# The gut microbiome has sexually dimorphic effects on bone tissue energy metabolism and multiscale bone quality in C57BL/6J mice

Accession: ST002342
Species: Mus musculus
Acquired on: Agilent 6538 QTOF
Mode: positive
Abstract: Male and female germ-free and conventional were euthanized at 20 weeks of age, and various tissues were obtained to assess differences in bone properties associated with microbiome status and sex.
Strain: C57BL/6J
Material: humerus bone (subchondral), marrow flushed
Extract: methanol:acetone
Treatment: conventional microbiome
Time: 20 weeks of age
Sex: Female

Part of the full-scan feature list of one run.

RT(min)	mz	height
2.32	137.106	3.3e4
2.35	232.149	3.3e4
2.37	103.092	1.7e4
2.37	218.170	1.5e4
2.37	216.140	7.0e3
2.37	104.246	6.3e3
2.39	120.101	1.4e5
2.39	495.231	2.3e4
2.39	372.252	1.8e4
2.39	327.197	1.6e4
2.41	478.275	2.3e5
2.41	933.562	1.1e5
2.41	475.799	3.2e4
2.41	212.140	1.7e4
2.41	928.606	1.1e4
2.41	344.222	1.1e4
2.41	365.153	1.0e4
2.44	551.305	7.7e3
2.44	106.112	6.3e3
2.46	349.176	7.7e5
2.46	350.184	1.1e5
2.46	214.202	2.3e4
2.46	351.180	2.0e4
2.46	454.276	1.5e4
2.46	226.152	1.2e4
2.46	305.081	7.5e3
2.50	138.122	2.2e4
2.50	158.149	8.6e3
2.53	123.088	8.1e5
2.53	124.086	7.4e5
2.53	116.106	8.4e4
2.53	107.965	6.6e4
2.53	172.130	2.0e4
2.53	464.885	1.0e4
2.53	130.120	9.7e3
2.53	175.952	7.5e3
2.53	104.236	7.2e3
2.53	549.861	6.9e3
2.55	118.120	2.6e4
2.55	176.150	1.0e4
2.55	617.850	7.5e3
2.57	192.155	1.9e6
2.57	174.143	9.4e5
2.57	156.135	1.4e5
2.57	175.150	9.4e4
2.57	134.113	4.9e4
2.57	243.936	4.5e4
2.57	102.123	3.7e4
2.57	532.877	8.5e3
2.57	600.860	7.9e3
2.57	148.127	7.3e3
2.60	539.262	1.4e4
2.60	162.109	6.7e3
2.60	668.844	6.3e3
2.62	104.104	2.1e6
2.62	500.290	2.1e5
2.62	977.594	3.3e4
2.62	497.812	2.7e4
2.62	160.132	2.0e4
2.62	416.278	1.0e4
2.62	101.058	9.3e3
2.62	379.913	7.3e3
2.64	515.882	7.3e3
2.64	573.315	7.1e3
2.66	212.997	1.4e4
2.66	447.894	1.1e4
2.66	192.121	9.2e3
2.66	583.873	8.3e3
2.66	890.545	6.4e3
2.69	393.206	6.0e5
2.69	476.292	2.2e4
2.69	371.219	1.0e4
2.69	719.843	6.7e3
2.69	651.855	6.5e3
2.71	234.976	2.5e4
2.71	388.249	1.7e4
2.71	409.178	1.3e4
2.71	430.908	1.2e4
2.71	302.965	7.3e3
2.71	294.932	7.1e3
2.73	498.806	9.4e3
2.78	181.007	2.2e4
2.78	160.127	1.8e4
2.78	554.364	8.7e3
2.78	313.048	8.2e3
2.78	529.310	6.8e3
2.80	137.041	3.4e4
2.80	363.016	1.9e4
2.80	202.987	1.3e4
2.80	447.997	9.3e3
2.82	227.048	1.9e5
2.82	522.300	1.2e5
2.82	519.823	3.4e4
2.82	1021.617	1.5e4
2.82	380.008	1.5e4
2.82	140.103	1.4e4
2.82	291.068	8.4e3
2.82	515.985	7.9e3
2.85	530.287	1.5e4
2.85	583.285	1.4e4
